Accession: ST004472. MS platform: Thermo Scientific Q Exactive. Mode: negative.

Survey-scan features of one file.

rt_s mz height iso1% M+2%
796 165.040 1.6e5 - -
796 153.981 1.4e5 - -
796 125.900 1.4e5 - -
796 245.114 1.4e5 22 -
796 122.975 1.2e5 - -
798 119.976 4.2e5 - -
798 304.134 2.8e5 - -
798 201.071 2.0e5 - -
798 398.123 2.0e5 - -
798 115.044 1.6e5 - -
798 140.964 1.1e5 - -
799 259.091 8.2e5 9 -
799 200.054 7.7e5 7 -
799 292.016 2.4e5 - -
799 176.009 1.8e5 - -
799 334.063 1.7e5 - -
799 374.093 1.7e5 - -
799 119.048 1.4e5 - -
799 231.087 1.1e5 - -
799 356.171 1.1e5 22 -
799 116.934 1.1e5 - -
799 260.062 1.1e5 - -
800 72.009 8.5e5 3 -
800 302.045 3.1e5 9 18
800 100.040 2.0e5 - -
802 273.052 3.2e5 - -
802 207.080 1.4e5 - -
802 140.963 1.4e5 - -
804 244.113 7.4e5 - -
804 115.040 6.4e5 - -
804 132.868 5.0e5 - -
804 123.902 3.8e5 - -
804 145.050 3.6e5 - -
804 134.865 3.1e5 - -
804 217.003 2.8e5 - -
804 231.098 2.7e5 - -
804 308.098 2.7e5 22 -
804 114.936 2.2e5 - -
804 224.803 2.0e5 - -
804 86.024 1.9e5 - -
804 148.991 1.7e5 - -
804 136.863 1.6e5 - -
804 135.030 1.6e5 - -
804 226.801 1.2e5 - -
805 202.072 3.1e5 - -
805 203.023 3.0e5 - -
805 116.928 2.5e5 - -
805 202.026 2.4e5 - -
805 207.073 1.2e5 - -
807 225.016 1.2e5 - -
808 170.045 3.7e5 - -
808 171.066 1.2e5 - -
808 331.072 1.1e5 - -
809 134.894 5.3e5 - -
809 195.077 1.7e5 - -
809 316.140 1.5e5 - -
809 230.039 1.5e5 - -
809 286.102 1.4e5 - -
809 275.113 1.2e5 - -
810 212.092 9.2e5 11 -
810 256.082 5.3e5 14 -
810 99.009 3.4e5 - -
810 410.563 1.6e5 - -
810 208.057 1.5e5 - -
810 79.957 1.4e5 - -
810 189.088 1.4e5 - -
810 302.124 1.3e5 - -
810 138.970 1.2e5 - -
811 784.149 8.9e5 31 8
811 250.992 4.8e5 - -
811 174.040 3.4e5 - -
811 336.050 2.6e5 - -
811 103.040 2.5e5 - -
811 259.057 1.7e5 - -
811 116.035 1.4e5 - -
811 306.048 1.2e5 - -
811 156.027 1.2e5 - -
811 193.065 1.1e5 - -
813 288.109 8.0e5 12 -
813 347.102 6.1e5 15 -
813 367.056 5.6e5 - -
813 227.064 4.9e5 - -
813 313.113 3.2e5 - -
813 130.998 3.1e5 - -
813 231.062 2.6e5 - -
813 165.945 2.6e5 - -
813 191.019 2.3e5 - -
813 290.124 1.8e5 - -
813 355.018 1.7e5 - -
813 324.050 1.7e5 - -
813 167.043 1.4e5 - -
813 85.029 1.4e5 - -
814 664.116 7.1e5 26 -
814 177.040 3.0e5 - -
814 471.082 2.9e5 - -
814 101.072 2.5e5 - -
814 555.977 2.4e5 - -
814 291.131 1.9e5 - -
814 258.072 1.8e5 - -
814 286.050 1.6e5 - -
814 314.097 1.5e5 - -
814 457.070 1.5e5 - -
814 260.071 1.3e5 - -
814 376.135 1.2e5 - -
816 125.035 2.1e5 - -
816 74.004 1.8e5 - -
816 96.969 1.8e5 - -
816 165.947 1.7e5 - -
816 260.057 1.6e5 - -
816 459.086 1.4e5 - -
816 229.011 1.4e5 - -
816 205.071 1.4e5 - -
816 261.073 1.2e5 - -
816 107.025 1.2e5 - -
818 236.987 8.4e5 - -
818 145.005 6.0e5 - -
818 262.093 3.8e5 - -
818 279.034 3.8e5 - -
818 635.143 3.8e5 29 -
818 394.135 3.7e5 - -
818 438.082 3.4e5 - -
818 808.117 2.4e5 - -
818 611.144 2.1e5 - -
818 383.114 2.1e5 - -
818 249.054 1.6e5 - -
818 595.203 1.2e5 - -
819 386.033 8.5e5 12 4
819 72.993 7.5e5 - -
819 146.103 6.9e5 - -
819 145.990 6.8e5 - -
819 145.119 4.0e5 - -
819 337.057 3.3e5 - -
819 75.028 2.7e5 - -
819 382.099 2.5e5 - -
819 335.042 2.2e5 - -
819 228.049 1.9e5 - -
819 74.045 1.8e5 - -
819 199.055 1.4e5 - -
819 455.097 1.2e5 - -
819 166.084 1.2e5 - -
819 210.088 1.2e5 - -
819 143.046 1.1e5 - -
819 475.111 1.1e5 - -
821 136.024 4.3e5 - -
821 288.066 4.2e5 - -
821 147.043 3.3e5 - -
821 104.069 2.8e5 - -
821 254.078 2.1e5 - -
821 267.072 1.8e5 - -
821 129.067 1.8e5 - -
821 290.981 1.5e5 - -
821 115.042 1.4e5 - -
821 228.099 1.2e5 - -
821 920.241 1.1e5 - -
821 109.040 1.1e5 - -
822 168.027 3.6e5 - -
822 403.148 3.1e5 - -
822 130.051 2.3e5 - -
822 235.991 2.2e5 - -
822 280.013 2.1e5 - -
822 315.081 1.5e5 - -
822 228.036 1.5e5 - -
822 102.023 1.3e5 - -
822 386.969 1.2e5 - -
824 521.131 4.4e5 19 -
824 245.046 3.2e5 - -
824 306.240 2.7e5 - -
824 563.178 2.7e5 - -
824 104.001 2.7e5 - -
824 766.107 2.5e5 - -
824 264.966 2.3e5 - -
824 245.114 1.7e5 - -
824 114.964 1.6e5 - -
824 186.038 1.4e5 - -
826 72.993 7.0e5 - -
826 92.975 3.4e5 - -
826 276.108 3.3e5 - -
826 563.122 2.5e5 - -
826 88.988 2.3e5 - -
826 361.138 1.8e5 - -
826 175.036 1.5e5 - -
826 292.072 1.2e5 - -
826 131.982 1.2e5 - -
826 115.044 1.1e5 - -
828 88.040 8.0e5 - -
828 440.132 6.4e5 19 -
828 142.051 2.2e5 - -
828 114.019 1.4e5 - -
829 184.001 3.2e5 - -
829 104.070 2.0e5 - -
829 145.050 1.9e5 - -
829 414.093 1.8e5 - -
829 244.022 1.7e5 - -
829 94.972 1.4e5 - -
829 258.038 1.3e5 - -
829 203.067 1.1e5 - -
831 187.108 8.1e5 - -
831 312.025 6.0e5 - -
831 112.937 5.3e5 - -
831 353.077 3.5e5 - -
831 198.017 3.1e5 - -
831 335.065 1.8e5 - -
831 104.002 1.7e5 - -
831 145.098 1.6e5 - -
831 247.093 1.4e5 - -
833 272.065 9.2e5 7 -
833 304.115 8.7e5 14 -
833 134.047 5.9e5 - -
833 302.533 5.3e5 21 -
833 342.070 4.9e5 - -
833 381.988 4.7e5 13 15
833 120.012 4.4e5 - -
833 281.107 4.1e5 - -
833 99.926 3.2e5 - -
833 247.033 2.6e5 - -
833 281.978 2.6e5 - -
833 117.928 2.5e5 - -
833 159.939 2.2e5 - -
833 230.007 2.1e5 - -
833 154.123 2.0e5 - -
833 204.986 1.7e5 - -
833 169.986 1.7e5 - -
833 410.002 1.7e5 - -
833 295.994 1.3e5 - -
833 310.021 1.2e5 - -
835 267.963 9.0e5 8 11
835 644.029 8.9e5 20 10
835 110.985 5.5e5 - -
835 78.959 4.1e5 - -
835 224.165 4.0e5 - -
835 172.001 3.7e5 - -
835 365.939 3.1e5 - -
835 243.038 2.9e5 - -
835 370.042 2.9e5 - -
835 457.020 2.5e5 - -
835 742.006 2.4e5 - -
835 442.009 2.4e5 - -
835 337.945 1.6e5 - -
835 468.019 1.3e5 - -
836 216.028 6.7e5 - -
836 208.962 2.6e5 - -
836 479.965 1.8e5 - -
836 299.989 1.7e5 - -
836 779.962 1.5e5 - -
836 263.097 1.2e5 - -
836 116.978 1.2e5 - -
838 212.957 5.5e5 - -
838 134.943 5.1e5 - -
838 252.039 4.3e5 - -
838 646.875 3.3e5 - -
838 143.970 3.2e5 - -
838 590.832 3.2e5 - -
838 159.965 2.9e5 - -
838 97.977 2.8e5 - -
838 444.032 2.7e5 - -
838 299.002 2.3e5 - -
838 397.966 1.7e5 - -
838 542.009 1.3e5 - -
838 356.922 1.3e5 - -
838 590.811 1.3e5 - -
838 454.880 1.2e5 - -
838 454.917 1.2e5 - -
838 338.929 1.1e5 - -
839 506.887 9.5e5 13 32
839 550.877 7.6e5 11 29
839 96.990 6.4e5 - -
839 588.833 5.7e5 - -
839 686.810 5.5e5 - -
839 354.925 5.4e5 - -
839 526.823 4.3e5 - -
839 648.852 4.2e5 22 50
839 268.947 2.9e5 - -
839 394.859 2.3e5 - -
839 784.787 2.2e5 - -
839 688.811 2.2e5 - -
839 184.092 2.1e5 - -
839 604.863 1.8e5 - -
839 328.900 1.8e5 - -
839 356.940 1.6e5 - -
839 535.036 1.2e5 - -
839 301.947 1.2e5 - -
839 786.786 1.1e5 - -
841 292.914 8.8e5 - -
841 430.844 4.5e5 - -
841 256.947 3.6e5 - -
841 98.964 3.2e5 - -
841 350.869 3.2e5 - -
841 308.795 3.1e5 - -
841 97.959 2.9e5 - -
841 484.813 2.9e5 - -
841 234.891 2.7e5 - -
841 232.884 2.7e5 - -
841 134.916 2.5e5 - -
841 386.836 2.5e5 - -
841 613.139 2.2e5 - -
841 406.771 2.0e5 - -
841 160.949 1.9e5 - -
841 492.836 1.7e5 - -
841 468.781 1.5e5 - -
841 196.935 1.5e5 - -
841 296.882 1.4e5 - -
841 401.129 1.4e5 - -
841 448.846 1.4e5 - -
841 430.826 1.3e5 - -
841 288.859 1.3e5 - -
841 341.108 1.2e5 - -
841 651.095 1.1e5 - -
843 171.006 6.7e5 - -
843 96.930 5.5e5 - -
843 137.996 5.1e5 - -
843 174.016 4.7e5 - -
843 252.892 3.4e5 - -
843 158.925 2.3e5 - -
843 79.957 1.7e5 - -
843 160.968 1.5e5 - -
843 157.931 1.3e5 - -
843 95.025 1.3e5 - -
843 268.983 1.1e5 - -
845 392.017 6.4e5 - -
845 609.023 6.3e5 - -
845 700.980 4.2e5 - -
845 568.057 3.4e5 - -
845 858.054 2.9e5 38 -
845 798.033 2.8e5 - -
845 274.177 2.6e5 - -
845 429.973 2.6e5 - -
845 505.978 2.2e5 - -
845 606.013 2.0e5 - -
845 236.861 1.2e5 - -
846 300.049 7.1e5 - -
846 93.046 7.0e5 - -
846 376.022 6.4e5 - -
846 252.485 5.7e5 - -
846 578.009 4.5e5 - -
846 304.061 3.9e5 - -
846 700.057 2.6e5 - -
846 196.074 2.3e5 - -
846 307.114 2.2e5 - -
846 435.031 1.8e5 - -
846 342.016 1.8e5 - -
846 290.099 1.7e5 - -
846 272.089 1.6e5 - -
846 179.134 1.4e5 - -
846 129.019 1.4e5 - -
846 570.063 1.3e5 - -
847 463.977 9.3e5 - -
847 375.038 7.0e5 23 -
847 392.937 6.7e5 - -
847 434.947 6.6e5 - -
847 284.098 6.2e5 - -
847 376.906 5.3e5 - -
847 83.025 5.1e5 - -
847 120.012 4.6e5 - -
847 96.976 4.4e5 - -
847 78.959 3.8e5 - -
847 110.072 3.6e5 - -
847 117.928 3.2e5 - -
847 298.114 3.2e5 - -
847 99.926 2.9e5 - -
847 137.035 2.4e5 - -
847 314.896 2.3e5 - -
847 256.085 2.3e5 - -
847 155.059 2.2e5 - -
847 242.070 2.2e5 - -
847 159.939 2.1e5 - -
847 490.914 1.8e5 - -
847 99.009 1.8e5 - -
847 216.919 1.8e5 - -
847 136.051 1.8e5 - -
847 532.924 1.6e5 - -
847 119.976 1.5e5 - -
847 174.934 1.5e5 - -
847 76.970 1.4e5 - -
847 172.957 1.4e5 - -
847 463.036 1.4e5 - -
847 162.893 1.4e5 - -
847 334.125 1.4e5 - -
847 228.118 1.3e5 - -
849 275.125 8.9e5 - -
849 360.932 6.9e5 - -
849 744.104 6.3e5 31 -
849 328.058 5.3e5 - -
849 196.994 4.3e5 - -
849 215.033 3.7e5 - -
849 87.009 3.7e5 - -
849 474.939 3.1e5 - -
849 587.029 3.1e5 - -
849 125.024 3.0e5 - -
849 516.950 2.8e5 - -
849 287.099 2.6e5 - -
849 242.051 2.4e5 - -
849 360.048 2.3e5 - -
849 545.980 2.3e5 - -
849 225.061 1.9e5 - -
849 251.989 1.8e5 - -
849 115.920 1.6e5 - -
849 288.083 1.2e5 - -
851 579.026 8.6e5 - -
851 458.966 7.9e5 - -
851 196.983 7.7e5 - -
